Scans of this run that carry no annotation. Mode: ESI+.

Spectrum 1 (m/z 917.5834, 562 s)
551.260 13
552.267 17
579.258 38
580.263 14
581.269 9
607.255 29
608.261 14
637.303 32
638.298 12
639.281 84
640.283 22
799.557 11
885.558 34
886.555 18
887.564 9
914.723 11
915.600 47
917.582 100

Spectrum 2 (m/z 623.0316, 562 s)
289.932 7
290.916 4
291.928 4
331.944 12
351.952 7
352.937 4
353.948 5
393.965 19
413.971 15
415.967 12
455.984 20
457.979 8
475.990 20
477.986 34
540.004 88
541.007 11
558.016 29
623.031 100

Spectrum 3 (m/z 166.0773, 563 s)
65.998 3
66.994 3
83.029 12
84.031 4
97.045 3
106.036 6
107.032 10
108.037 4
109.048 5
120.053 4
123.068 8
124.061 100
125.061 10
136.078 3
148.064 15
149.048 4
166.075 7

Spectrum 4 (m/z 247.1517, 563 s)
107.034 5
124.061 100
125.064 5
136.035 3
148.063 20
149.067 3
160.049 3
165.092 10
188.060 3

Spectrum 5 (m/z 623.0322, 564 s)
269.924 5
289.931 6
331.944 11
351.953 9
353.947 5
373.958 4
393.964 21
395.960 5
413.970 14
415.968 13
455.983 19
457.980 6
475.990 20
477.986 35
540.004 85
541.008 10
558.016 31
623.032 100

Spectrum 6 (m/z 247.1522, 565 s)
83.029 7
107.033 5
121.061 3
124.061 100
125.062 4
148.064 22
165.094 12
187.080 3
189.094 4
206.119 3

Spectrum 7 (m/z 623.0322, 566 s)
269.924 4
287.936 4
289.932 6
331.944 10
333.941 4
351.953 7
393.963 19
413.971 13
415.968 11
455.984 16
457.978 5
475.991 18
477.985 35
540.004 82
541.007 10
558.014 26
559.018 4
623.032 100

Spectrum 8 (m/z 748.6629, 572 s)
121.036 2
158.940 2
200.936 3
216.907 8
226.936 9
352.884 2
410.856 2
420.874 2
628.598 3
629.550 4
629.596 2
682.653 2
706.613 2
709.387 5
711.380 2
745.658 2
746.681 60
748.662 100

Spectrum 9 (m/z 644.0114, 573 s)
226.936 9
255.219 24
256.221 12
283.252 100
284.256 19
311.282 32
312.289 6
640.544 5
640.584 14
641.588 14
644.013 11

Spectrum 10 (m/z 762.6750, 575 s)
158.943 6
216.907 5
226.934 6
352.892 4
642.620 4
643.562 3
759.673 3
760.703 27
762.683 100

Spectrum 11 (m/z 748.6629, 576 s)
121.037 4
558.021 6
628.603 8
629.552 4
664.037 4
746.682 49
748.660 100

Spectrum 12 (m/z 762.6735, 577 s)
226.936 7
627.602 5
642.624 6
643.564 5
760.693 38
762.677 100

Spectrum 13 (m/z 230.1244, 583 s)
107.031 25
115.936 10
116.926 7
118.940 21
120.939 7
124.061 66
128.939 8
145.932 8
148.064 17
149.060 30
150.937 5
155.953 6
168.924 5
172.068 9
189.097 8
230.123 100

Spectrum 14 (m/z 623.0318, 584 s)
289.931 6
290.916 4
329.948 4
331.944 10
333.940 4
351.951 6
353.947 4
393.964 19
413.971 14
415.967 12
455.984 17
457.978 6
475.990 20
477.984 35
540.004 87
541.007 11
558.014 27
623.032 100

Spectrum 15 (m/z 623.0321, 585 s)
269.924 4
289.931 6
331.945 10
333.941 4
351.953 7
353.946 4
393.964 18
413.971 13
415.967 12
455.982 16
457.980 6
475.991 20
477.986 34
478.985 4
540.004 86
541.007 10
558.015 30
623.032 100

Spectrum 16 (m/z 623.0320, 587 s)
269.924 4
289.931 5
331.944 9
351.952 7
353.947 4
393.964 18
395.960 4
413.971 12
415.966 11
455.984 17
457.979 5
475.991 20
477.986 32
478.984 4
540.004 83
541.008 9
558.016 28
623.032 100

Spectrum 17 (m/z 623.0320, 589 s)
289.932 6
290.915 4
331.945 10
351.952 7
353.949 4
393.964 18
413.971 12
415.967 11
455.983 16
457.980 6
475.990 18
477.986 31
478.984 4
540.004 81
541.006 10
558.014 26
559.019 4
623.031 100

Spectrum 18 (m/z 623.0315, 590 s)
269.924 4
289.931 7
331.944 12
333.940 4
351.951 8
353.947 4
393.964 20
395.960 4
413.971 14
415.967 13
455.983 19
457.979 6
475.989 20
477.986 35
540.004 88
541.007 10
558.015 31
623.032 100

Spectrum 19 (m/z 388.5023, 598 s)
115.934 14
117.933 8
131.953 6
133.945 10
149.000 100
214.902 6
294.846 6
309.142 11
327.156 6
334.830 6
386.257 9

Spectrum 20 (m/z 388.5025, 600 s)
115.934 19
133.946 19
149.000 100
159.950 8
204.953 6
386.260 16

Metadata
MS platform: impact HD
Run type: pooled QC
Title: Moorena bouillonii extracts
